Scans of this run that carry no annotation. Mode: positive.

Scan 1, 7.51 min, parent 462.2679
181.033 = 2
208.044 = 43
209.049 = 8
210.042 = 2
416.266 = 3
444.258 = 81
445.260 = 25
446.259 = 7
462.268 = 100

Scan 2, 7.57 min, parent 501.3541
128.957 = 6
273.183 = 7
375.174 = 5
481.268 = 5
488.318 = 7
499.377 = 22
501.357 = 100

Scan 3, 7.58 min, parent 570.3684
89.060 = 8
144.078 = 6
501.332 = 5
567.381 = 5
570.365 = 100

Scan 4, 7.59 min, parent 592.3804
133.088 = 7
177.113 = 5
247.124 = 5
548.343 = 5
589.388 = 6
590.402 = 5
592.376 = 100

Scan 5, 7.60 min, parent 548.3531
80.950 = 4
89.060 = 8
124.083 = 7
509.282 = 5
545.362 = 7
548.353 = 100

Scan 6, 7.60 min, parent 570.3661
123.121 = 9
133.088 = 8
311.293 = 8
368.352 = 41
567.379 = 5
568.453 = 7
570.369 = 100

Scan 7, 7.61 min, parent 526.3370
85.104 = 5
133.089 = 16
144.080 = 5
173.132 = 7
191.107 = 19
523.320 = 5
524.370 = 14
526.342 = 100

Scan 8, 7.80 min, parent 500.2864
107.087 = 9
127.080 = 9
144.103 = 17
208.043 = 68
209.051 = 9
264.108 = 14
359.297 = 17
482.273 = 22
483.278 = 11
497.278 = 36
497.328 = 13
497.362 = 11
498.285 = 15
500.284 = 100

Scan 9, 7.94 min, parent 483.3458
208.045 = 60
209.048 = 16
210.052 = 10
248.075 = 13
248.887 = 9
299.067 = 9
466.279 = 15
481.362 = 11
483.349 = 100

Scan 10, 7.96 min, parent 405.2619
319.195 = 16
337.207 = 22
338.212 = 8
403.314 = 4
405.261 = 100

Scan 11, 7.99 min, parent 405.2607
319.192 = 6
325.219 = 5
337.207 = 15
338.212 = 3
405.262 = 100

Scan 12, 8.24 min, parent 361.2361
249.110 = 6
301.211 = 4
361.235 = 100

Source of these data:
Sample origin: Homo sapiens
Mass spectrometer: maXis
Preparation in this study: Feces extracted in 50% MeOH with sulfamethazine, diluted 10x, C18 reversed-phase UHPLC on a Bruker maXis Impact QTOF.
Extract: 50% methanol
Treatment: with buffer
Clinical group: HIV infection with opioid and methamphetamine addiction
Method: C18 RP-UHPLC, Bruker maXis Impact
Material: feces
Data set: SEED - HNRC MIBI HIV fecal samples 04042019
